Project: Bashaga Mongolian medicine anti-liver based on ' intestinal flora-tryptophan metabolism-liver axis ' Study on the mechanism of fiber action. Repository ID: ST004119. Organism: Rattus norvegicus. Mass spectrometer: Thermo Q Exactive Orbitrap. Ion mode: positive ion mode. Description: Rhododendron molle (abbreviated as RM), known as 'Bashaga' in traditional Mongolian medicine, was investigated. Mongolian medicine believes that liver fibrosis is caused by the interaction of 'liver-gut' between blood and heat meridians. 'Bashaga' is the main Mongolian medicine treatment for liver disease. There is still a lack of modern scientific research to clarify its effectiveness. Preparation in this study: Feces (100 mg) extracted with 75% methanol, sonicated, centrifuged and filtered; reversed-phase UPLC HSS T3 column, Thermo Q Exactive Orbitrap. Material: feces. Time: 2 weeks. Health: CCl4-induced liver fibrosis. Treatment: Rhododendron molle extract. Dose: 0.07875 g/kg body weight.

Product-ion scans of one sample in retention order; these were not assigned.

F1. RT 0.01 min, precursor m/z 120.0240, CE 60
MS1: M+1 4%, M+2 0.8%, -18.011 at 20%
weak, 0-10%: 56.9656; 60.9873; 102.0134; 102.9707. medium, 10-40%: 78.9977; 84.9603; 120.0239. strong, 40-100%: 97.0081.

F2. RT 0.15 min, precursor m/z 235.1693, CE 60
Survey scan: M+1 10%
weak, 0-10%: 51.9408; 51.9482; 67.9358. medium, 10-40%: 55.9353; 84.9604; 90.9483; 113.9639; 179.1070. strong, 40-100%: 57.0708; 72.9379; 235.1687.

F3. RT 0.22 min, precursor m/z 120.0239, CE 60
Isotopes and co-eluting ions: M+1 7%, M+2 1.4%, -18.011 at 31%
weak, 0-10%: 56.9656; 60.9873; 84.9603. medium, 10-40%: 78.9977; 120.0238. strong, 40-100%: 97.0081.

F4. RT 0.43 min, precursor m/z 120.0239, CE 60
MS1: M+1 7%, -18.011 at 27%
weak, 0-10%: 56.9657; 60.9873; 84.9603; 102.0135. medium, 10-40%: 78.9977; 120.0238. strong, 40-100%: 97.0081.

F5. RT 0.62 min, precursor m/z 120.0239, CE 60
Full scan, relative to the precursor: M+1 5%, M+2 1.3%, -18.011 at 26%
weak, 0-10%: 56.9657; 60.9873; 84.9604; 102.0134. medium, 10-40%: 78.9977. strong, 40-100%: 97.0081; 120.0238.

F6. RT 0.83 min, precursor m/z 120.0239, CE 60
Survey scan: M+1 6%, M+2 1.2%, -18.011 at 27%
weak, 0-10%: 56.9656; 60.9873; 84.9603; 102.0134. medium, 10-40%: 78.9977; 120.0239. strong, 40-100%: 97.0081.

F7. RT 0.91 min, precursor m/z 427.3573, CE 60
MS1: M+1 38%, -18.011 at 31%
strong, 40-100%: 51.0649; 93.0716; 105.0706; 135.1539; 286.3590.

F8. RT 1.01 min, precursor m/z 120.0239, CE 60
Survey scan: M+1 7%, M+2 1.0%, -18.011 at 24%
weak, 0-10%: 56.9656; 60.9873; 84.9604; 102.0134. medium, 10-40%: 78.9977; 120.0238. strong, 40-100%: 97.0081.

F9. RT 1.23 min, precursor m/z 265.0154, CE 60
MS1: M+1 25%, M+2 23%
weak, 0-10%: 84.0816; 84.9604; 86.9934; 116.9885; 163.9950; 172.9781. medium, 10-40%: 105.0036; 136.9962; 155.0068; 192.9875; 200.9725; 237.0123. strong, 40-100%: 134.9990; 153.0096; 162.9938; 164.9915; 190.9888; 218.9838.

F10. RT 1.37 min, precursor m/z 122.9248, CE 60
weak, 0-10%: 58.9987; 67.0551; 79.0550; 81.0706; 95.0497; 106.0044; 118.0352. medium, 10-40%: 68.9830; 86.9934; 100.0248. strong, 40-100%: 105.0038.

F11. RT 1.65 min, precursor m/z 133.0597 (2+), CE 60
weak, 0-10%: 57.9357; 73.9305; 73.9384; 74.9383; 81.0454; 82.0533; 88.0764; 92.9008; 113.0299; 144.0481. medium, 10-40%: 59.0694; 60.0772; 70.0660; 72.9379; 112.0220; 123.0793. strong, 40-100%: 58.0660; 59.0738.

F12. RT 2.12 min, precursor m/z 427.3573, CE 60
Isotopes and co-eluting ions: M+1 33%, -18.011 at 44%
medium, 10-40%: 50.1135; 51.1220; 54.1074; 54.4328; 80.5574; 86.3126; 92.3081; 104.9758; 114.3153; 192.9344; 193.5915; 361.0954. strong, 40-100%: 60.7094; 82.5633; 92.3033; 287.6729.

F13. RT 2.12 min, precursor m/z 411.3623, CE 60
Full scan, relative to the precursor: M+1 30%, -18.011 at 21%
strong, 40-100%: 66.0598; 74.9942; 80.9761; 153.1662.

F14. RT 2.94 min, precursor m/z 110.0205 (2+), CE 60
weak, 0-10%: 55.9353; 75.4968; 77.9994; 87.5062; 88.0048; 97.0101; 98.5127; 115.9642; 116.9723. medium, 10-40%: 72.9379; 90.9482; 96.0098; 131.9743. strong, 40-100%: 87.0047; 113.9640.

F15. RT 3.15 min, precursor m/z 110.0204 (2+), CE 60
weak, 0-10%: 55.9352; 77.9992; 87.5063; 97.0103; 98.5125; 114.9654. medium, 10-40%: 72.9379; 90.9483; 96.0099; 131.9743. strong, 40-100%: 87.0047; 113.9640.

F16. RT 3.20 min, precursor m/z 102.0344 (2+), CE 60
weak, 0-10%: 58.0660; 58.5054; 61.0405; 70.0133; 90.5265; 97.0081. medium, 10-40%: 67.5107; 76.5159; 79.0185; 88.0238. strong, 40-100%: 56.9657.

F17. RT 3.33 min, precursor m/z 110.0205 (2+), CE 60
weak, 0-10%: 55.9353; 75.4967; 77.9994; 87.5061; 90.9483; 97.0101; 98.5125. medium, 10-40%: 72.9379; 96.0099; 131.9744. strong, 40-100%: 87.0047; 113.9640.

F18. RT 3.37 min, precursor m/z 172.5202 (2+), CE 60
weak, 0-10%: 92.0500; 126.0915. medium, 10-40%: 55.9353; 70.0660; 88.0763; 90.9483; 113.9640; 130.9667; 148.0396; 149.9406; 162.0547. strong, 40-100%: 71.9301; 72.9379; 89.9405; 90.9039; 107.9508; 125.9612; 148.9771.

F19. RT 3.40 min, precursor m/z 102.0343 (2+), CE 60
weak, 0-10%: 58.0660; 58.5054; 61.0405; 70.0133; 85.5211; 97.0080. medium, 10-40%: 67.5107; 76.5159; 79.0185; 88.0238. strong, 40-100%: 56.9657.

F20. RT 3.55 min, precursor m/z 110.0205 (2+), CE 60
weak, 0-10%: 55.9353; 77.9994; 86.5064; 87.5061; 90.9482; 98.5125. medium, 10-40%: 72.9379; 96.0099; 131.9743. strong, 40-100%: 87.0047; 113.9640.

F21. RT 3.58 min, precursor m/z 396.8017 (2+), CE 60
weak, 0-10%: 67.0551; 72.0816; 91.0548; 93.0706; 97.0653; 113.1077; 115.0951; 209.1648; 226.1914; 227.1751; 228.1592; 322.2490; 435.3327. medium, 10-40%: 69.0707; 79.0549; 96.0813. strong, 40-100%: 114.0917.

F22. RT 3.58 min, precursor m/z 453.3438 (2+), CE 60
weak, 0-10%: 84.0813; 97.0652; 113.1077; 115.0951; 226.1912; 227.1753; 228.1594; 322.2483; 341.2422; 435.3338; 548.4203; 565.4437; 566.4277. medium, 10-40%: 69.0707; 79.0549; 96.0813; 209.1649. strong, 40-100%: 114.0917.

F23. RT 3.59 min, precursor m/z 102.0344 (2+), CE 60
weak, 0-10%: 58.0660; 58.5054; 61.0404; 74.0972; 97.0082. medium, 10-40%: 67.5107; 76.5159; 79.0186; 88.0237. strong, 40-100%: 56.9657.

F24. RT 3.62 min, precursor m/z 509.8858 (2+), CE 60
weak, 0-10%: 91.0548; 92.3032; 97.0653; 110.0717; 113.1078; 115.0951; 226.1916; 227.1755; 228.1602; 322.2474; 341.2430; 435.3333; 565.4490; 678.5283. medium, 10-40%: 79.0550; 96.0814; 209.1652. strong, 40-100%: 114.0917.

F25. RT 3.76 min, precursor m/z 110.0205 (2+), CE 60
weak, 0-10%: 55.9352; 77.9993; 87.5061; 90.9482; 97.0100; 98.5125; 154.9904. medium, 10-40%: 72.9379; 96.0099; 131.9744. strong, 40-100%: 87.0047; 113.9640.

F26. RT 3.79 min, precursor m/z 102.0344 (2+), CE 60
weak, 0-10%: 58.0660; 58.5054; 61.0404; 85.5210; 99.5318. medium, 10-40%: 67.5107; 76.5159; 79.0186; 88.0238. strong, 40-100%: 56.9657.

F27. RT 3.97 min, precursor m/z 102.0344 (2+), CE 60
weak, 0-10%: 58.0660; 58.5055; 61.0405; 74.0972. medium, 10-40%: 67.5107; 76.5159; 79.0186; 88.0238. strong, 40-100%: 56.9657.

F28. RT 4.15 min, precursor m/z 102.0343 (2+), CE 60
weak, 0-10%: 58.5054; 60.0453; 61.0405; 74.0972; 85.5211; 97.0288. medium, 10-40%: 58.0660; 67.5107; 76.5159; 79.0186; 88.0238. strong, 40-100%: 56.9657.

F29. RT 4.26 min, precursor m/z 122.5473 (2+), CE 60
weak, 0-10%: 58.5054; 70.0132; 79.5205; 81.0705; 90.5264; 95.0497; 97.0289; 99.5316; 100.0248; 107.0733. medium, 10-40%: 67.5107; 76.5159. strong, 40-100%: 56.9657; 79.0185; 88.0237.

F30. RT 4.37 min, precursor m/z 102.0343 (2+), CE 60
weak, 0-10%: 58.0660; 58.5055; 60.0452; 61.0405; 85.5211. medium, 10-40%: 67.5106; 76.5158; 79.0185; 88.0237. strong, 40-100%: 56.9656.

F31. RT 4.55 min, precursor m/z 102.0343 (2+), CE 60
weak, 0-10%: 58.5054; 60.0453; 61.0404. medium, 10-40%: 58.0660; 67.5107; 76.5159; 79.0186; 88.0238. strong, 40-100%: 56.9657.

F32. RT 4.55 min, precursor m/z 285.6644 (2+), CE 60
weak, 0-10%: 55.0551; 57.0707; 69.0706; 107.0857; 143.0859; 224.6261. medium, 10-40%: 67.0550; 79.0550; 81.0706; 91.0549; 93.0705; 95.0861; 105.0703; 206.1135; 215.1194; 224.1246; 233.1296. strong, 40-100%: 56.9657.

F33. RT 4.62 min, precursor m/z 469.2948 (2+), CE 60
medium, 10-40%: 131.0858; 133.1015; 145.1012; 159.1168; 411.2213. strong, 40-100%: 67.0551; 79.0549; 81.0705; 91.0548; 93.0704; 95.0860; 105.0703; 107.0859; 119.0858; 355.2632; 429.2307; 447.2411; 465.2529.

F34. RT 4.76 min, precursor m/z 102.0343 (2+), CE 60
weak, 0-10%: 58.5054; 60.0453; 61.0405; 85.5211; 97.0289. medium, 10-40%: 58.0660; 67.5107; 76.5159; 79.0185; 88.0238. strong, 40-100%: 56.9657.

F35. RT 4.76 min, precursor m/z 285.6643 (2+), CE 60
medium, 10-40%: 55.0550; 58.0660; 69.0706; 71.0863; 79.0549; 91.0548; 93.0703; 95.0861; 105.0702; 119.0856; 215.1194; 224.1233; 241.2342. strong, 40-100%: 56.9657; 57.0708; 67.0551; 81.0705; 240.2318.

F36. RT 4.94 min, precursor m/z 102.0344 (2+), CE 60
weak, 0-10%: 58.5054; 60.0453; 61.0405; 70.0133. medium, 10-40%: 58.0659; 67.5107; 76.5159; 79.0186; 88.0237. strong, 40-100%: 56.9657.

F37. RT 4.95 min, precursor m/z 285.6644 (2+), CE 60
weak, 0-10%: 55.0550; 107.0859; 119.0858; 224.6256; 240.2318; 242.1357. medium, 10-40%: 57.0707; 67.0550; 79.0550; 81.0705; 91.0548; 93.0703; 95.0859; 105.0702; 215.1192; 233.1304. strong, 40-100%: 56.9657; 224.1247.

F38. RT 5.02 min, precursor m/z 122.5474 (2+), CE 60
weak, 0-10%: 58.5054; 70.0133; 79.5205; 88.5257; 90.5264; 97.0289; 99.5316; 107.0734. medium, 10-40%: 67.5107; 76.5159. strong, 40-100%: 56.9657; 79.0185; 88.0238.

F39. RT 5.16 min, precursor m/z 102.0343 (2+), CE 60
weak, 0-10%: 58.5055; 61.0404. medium, 10-40%: 58.0660; 67.5107; 76.5159; 79.0186; 88.0238. strong, 40-100%: 56.9657.

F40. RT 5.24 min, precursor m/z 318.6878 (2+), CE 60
medium, 10-40%: 56.0503; 57.0707; 72.0449; 79.0549; 81.0705; 90.0554; 91.0548; 93.0703; 95.0861; 105.0703; 107.0862; 300.2892. strong, 40-100%: 55.0551; 56.9657; 60.0453; 67.0550; 69.0706; 282.2790.

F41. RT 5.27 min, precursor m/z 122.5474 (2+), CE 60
weak, 0-10%: 58.5054; 70.0133; 79.5204; 88.5258; 90.5264; 97.0289; 99.5316; 107.0734. medium, 10-40%: 67.5107; 76.5159. strong, 40-100%: 56.9657; 79.0185; 88.0238.

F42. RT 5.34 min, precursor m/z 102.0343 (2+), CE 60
weak, 0-10%: 58.5054; 60.0451. medium, 10-40%: 58.0660; 67.5107; 76.5159; 79.0185; 88.0237. strong, 40-100%: 56.9657.

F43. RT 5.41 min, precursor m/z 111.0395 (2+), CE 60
weak, 0-10%: 108.5180; 131.9747. medium, 10-40%: 55.0551; 87.0046; 87.5056; 88.5033; 89.0024; 98.0076; 99.5126; 106.0152; 113.9641; 114.9652; 116.9723; 117.9597; 133.9748. strong, 40-100%: 88.0048; 97.0101; 115.9644.

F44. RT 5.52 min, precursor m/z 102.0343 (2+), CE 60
weak, 0-10%: 58.5054; 60.0452; 61.0405; 85.5210. medium, 10-40%: 58.0660; 67.5106; 76.5159; 79.0185; 88.0238. strong, 40-100%: 56.9657.

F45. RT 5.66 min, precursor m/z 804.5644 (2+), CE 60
weak, 0-10%: 121.1013; 133.1011; 135.1170; 147.1168; 358.2828; 411.2424; 414.2376; 432.2502; 472.2689; 787.5193. medium, 10-40%: 119.0859; 161.1324; 395.2255; 450.2604. strong, 40-100%: 357.2787; 413.2364; 431.2468; 449.2575.

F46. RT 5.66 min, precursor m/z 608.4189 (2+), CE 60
medium, 10-40%: 91.0548; 93.0705; 95.0861; 105.0702; 107.0857; 119.0859; 121.1014; 133.1013; 135.1170; 147.1166; 161.1322; 395.2250; 432.2501; 450.2577. strong, 40-100%: 357.2782; 413.2364; 431.2477; 449.2593.

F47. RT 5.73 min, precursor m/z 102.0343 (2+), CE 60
weak, 0-10%: 58.5054; 60.0453; 61.0405; 74.0972; 85.5210; 97.0292. medium, 10-40%: 58.0660; 67.5107; 76.5159; 79.0185; 88.0238. strong, 40-100%: 56.9657.

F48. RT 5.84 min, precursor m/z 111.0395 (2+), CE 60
weak, 0-10%: 106.0152; 113.9641; 116.9633; 118.9677. medium, 10-40%: 55.0551; 57.9357; 87.0047; 87.5058; 88.5034; 89.0022; 98.0078; 99.5128; 116.9722; 117.9597; 133.9749. strong, 40-100%: 88.0049; 97.0100; 115.9644.

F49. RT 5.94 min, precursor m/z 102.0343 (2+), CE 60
weak, 0-10%: 58.5055; 60.0451; 61.0405; 85.5211; 92.3017; 97.0292. medium, 10-40%: 58.0660; 67.5106; 76.5159; 79.0186; 88.0237. strong, 40-100%: 56.9657.

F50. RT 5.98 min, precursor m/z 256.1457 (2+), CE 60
weak, 0-10%: 55.0550; 79.0550; 81.0705; 91.0549; 92.3032; 215.6208; 233.6311; 345.1747. medium, 10-40%: 57.0708; 60.0816; 67.0550; 85.0654; 107.0860; 215.1192; 224.1245; 233.1293; 363.1844. strong, 40-100%: 56.9657.

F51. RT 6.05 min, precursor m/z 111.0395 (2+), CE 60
weak, 0-10%: 55.0551; 106.0155; 116.9620; 118.9678. medium, 10-40%: 56.9656; 57.9356; 87.0047; 88.5036; 89.0026; 98.0080; 99.5125; 113.9643; 116.9721; 117.9597; 133.9745. strong, 40-100%: 88.0048; 97.0101; 115.9643.

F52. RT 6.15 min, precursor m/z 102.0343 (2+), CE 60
weak, 0-10%: 58.5055; 60.0452; 61.0405; 74.0973. medium, 10-40%: 58.0660; 67.5107; 76.5159; 79.0186; 88.0238. strong, 40-100%: 56.9657.

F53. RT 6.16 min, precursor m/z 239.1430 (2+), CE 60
weak, 0-10%: 95.0496; 109.1015; 115.9785; 147.1168; 257.1068. medium, 10-40%: 55.0551; 67.0551; 69.0707; 79.0550; 81.0705; 91.0547; 93.0706; 95.0860; 105.0703; 107.0858; 119.0857. strong, 40-100%: 56.9657; 225.1325.

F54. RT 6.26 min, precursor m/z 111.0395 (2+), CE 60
weak, 0-10%: 56.9657; 116.9628. medium, 10-40%: 55.0552; 57.9356; 69.0708; 87.5060; 88.5036; 89.0027; 98.0079; 99.5129; 106.0153; 113.9639; 116.9722; 117.9598; 133.9750. strong, 40-100%: 88.0049; 97.0100; 115.9644.

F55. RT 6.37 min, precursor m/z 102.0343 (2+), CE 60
weak, 0-10%: 58.5054; 60.0452; 61.0405; 74.0969; 92.3057. medium, 10-40%: 58.0660; 67.5107; 76.5159; 79.0186; 88.0238. strong, 40-100%: 56.9657.

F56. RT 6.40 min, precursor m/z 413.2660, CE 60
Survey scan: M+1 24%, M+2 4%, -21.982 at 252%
weak, 0-10%: 53.0393; 55.0552; 67.0550; 79.0548; 81.0704; 91.0547; 93.0703; 95.0857; 105.0703; 107.0859; 119.0858; 284.0960; 349.3664. strong, 40-100%: 413.2657.

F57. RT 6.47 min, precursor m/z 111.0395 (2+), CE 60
weak, 0-10%: 55.0551; 56.9657; 57.9356; 92.3054; 97.5119; 116.9629; 117.9597. medium, 10-40%: 88.5036; 89.0024; 98.0077; 99.5127; 106.0153; 113.9639; 116.9722; 133.9745. strong, 40-100%: 88.0048; 97.0101; 115.9644.

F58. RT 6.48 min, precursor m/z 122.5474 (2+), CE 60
weak, 0-10%: 58.5054; 70.0133; 79.5205; 88.5256; 90.5264; 97.0289; 99.5316; 107.0734. medium, 10-40%: 67.5107; 76.5159. strong, 40-100%: 56.9657; 79.0186; 88.0238.

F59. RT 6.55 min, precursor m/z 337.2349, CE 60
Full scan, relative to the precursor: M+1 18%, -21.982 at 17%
weak, 0-10%: 79.0548; 81.0707; 91.0547; 92.9955; 93.0702; 95.0860; 96.0688; 105.0700; 114.8755; 119.0860; 143.0855; 149.0955; 155.0433; 167.0870; 225.2495; 247.1661; 252.0355. strong, 40-100%: 337.2335.

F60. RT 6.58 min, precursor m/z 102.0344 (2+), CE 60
weak, 0-10%: 58.5055; 60.0452; 61.0405; 74.0971; 92.3055. medium, 10-40%: 58.0660; 67.5107; 76.5159; 79.0185; 88.0238. strong, 40-100%: 56.9657.

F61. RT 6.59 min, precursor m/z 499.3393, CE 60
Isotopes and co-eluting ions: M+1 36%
weak, 0-10%: 67.0549; 84.0815; 269.0333. strong, 40-100%: 499.3399.

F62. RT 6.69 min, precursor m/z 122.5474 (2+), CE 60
weak, 0-10%: 58.5054; 70.0133; 79.5204; 88.5257; 90.5264; 97.0289; 99.5316; 107.0733. medium, 10-40%: 67.5107; 76.5159. strong, 40-100%: 56.9657; 79.0186; 88.0238.

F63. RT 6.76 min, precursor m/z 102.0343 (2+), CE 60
weak, 0-10%: 58.5055; 60.0453; 61.0406; 70.0130; 85.5211; 92.3039. medium, 10-40%: 58.0660; 67.5106; 76.5159; 79.0186; 88.0238. strong, 40-100%: 56.9657.

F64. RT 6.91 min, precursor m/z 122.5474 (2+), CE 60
weak, 0-10%: 58.5054; 70.0133; 79.5205; 90.5264; 97.0289; 99.5316; 107.0734. medium, 10-40%: 67.5107; 76.5159. strong, 40-100%: 56.9657; 79.0186; 88.0238.

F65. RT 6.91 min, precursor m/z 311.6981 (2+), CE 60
medium, 10-40%: 55.0551; 57.0707; 67.0551; 69.0705; 79.0549; 81.0705; 91.0549; 93.0705; 95.0862; 105.0704; 107.0858; 109.1016; 119.0859; 121.1015; 209.1173; 237.1109; 250.1578. strong, 40-100%: 56.9657.

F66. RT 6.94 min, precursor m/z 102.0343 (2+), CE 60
weak, 0-10%: 58.5054; 60.0452; 92.3058. medium, 10-40%: 58.0660; 67.5107; 76.5159; 79.0186; 88.0238. strong, 40-100%: 56.9657.

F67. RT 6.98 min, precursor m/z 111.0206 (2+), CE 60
weak, 0-10%: 87.5060; 92.3018; 113.9643. medium, 10-40%: 55.0551; 57.9357; 69.0708; 88.5034; 89.0025; 98.0079; 99.5127; 106.0152; 108.5179; 116.9722; 117.9598; 133.9748. strong, 40-100%: 88.0049; 97.0100; 115.9643.

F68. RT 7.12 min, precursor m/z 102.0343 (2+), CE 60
weak, 0-10%: 58.5055; 60.0453; 61.0405; 74.0972; 92.3064. medium, 10-40%: 58.0660; 67.5107; 76.5158; 79.0186; 88.0238. strong, 40-100%: 56.9657.

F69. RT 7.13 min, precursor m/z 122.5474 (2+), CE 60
weak, 0-10%: 58.5054; 70.0133; 79.5204; 90.5264; 97.0289; 99.5316; 107.0733. medium, 10-40%: 67.5107; 76.5159. strong, 40-100%: 56.9657; 79.0185; 88.0237.

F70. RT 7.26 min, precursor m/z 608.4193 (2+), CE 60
medium, 10-40%: 91.0548; 93.0704; 95.0861; 105.0703; 107.0859; 119.0858; 121.1015; 133.1012; 135.1167; 358.2815; 395.2253; 414.2383; 432.2497; 823.5356. strong, 40-100%: 357.2785; 413.2361; 431.2466; 449.2573.

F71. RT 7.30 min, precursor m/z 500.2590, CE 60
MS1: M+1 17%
medium, 10-40%: 415.2816; 437.2639. strong, 40-100%: 107.9672.

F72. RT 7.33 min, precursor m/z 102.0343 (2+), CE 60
weak, 0-10%: 58.5054; 60.0452; 61.0405; 74.0971; 85.5209; 92.3033. medium, 10-40%: 58.0660; 67.5107; 76.5159; 79.0185; 88.0237. strong, 40-100%: 56.9657.

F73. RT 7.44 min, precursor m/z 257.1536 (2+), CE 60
weak, 0-10%: 71.0862; 83.0861; 109.1016. medium, 10-40%: 55.0551; 67.0550; 79.0549; 81.0706; 92.3051; 93.0705; 105.0700; 107.0856; 119.0856; 225.1324. strong, 40-100%: 56.9656; 57.0707; 60.0816; 91.0548; 95.0860.

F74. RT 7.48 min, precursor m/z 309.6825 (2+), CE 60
weak, 0-10%: 92.3025; 109.1016; 121.1015; 257.1480. medium, 10-40%: 55.0551; 67.0550; 69.0707; 79.0549; 81.0705; 91.0548; 93.0703; 95.0862; 105.0702; 107.0860; 119.0859; 248.1431; 286.6662. strong, 40-100%: 56.9657.
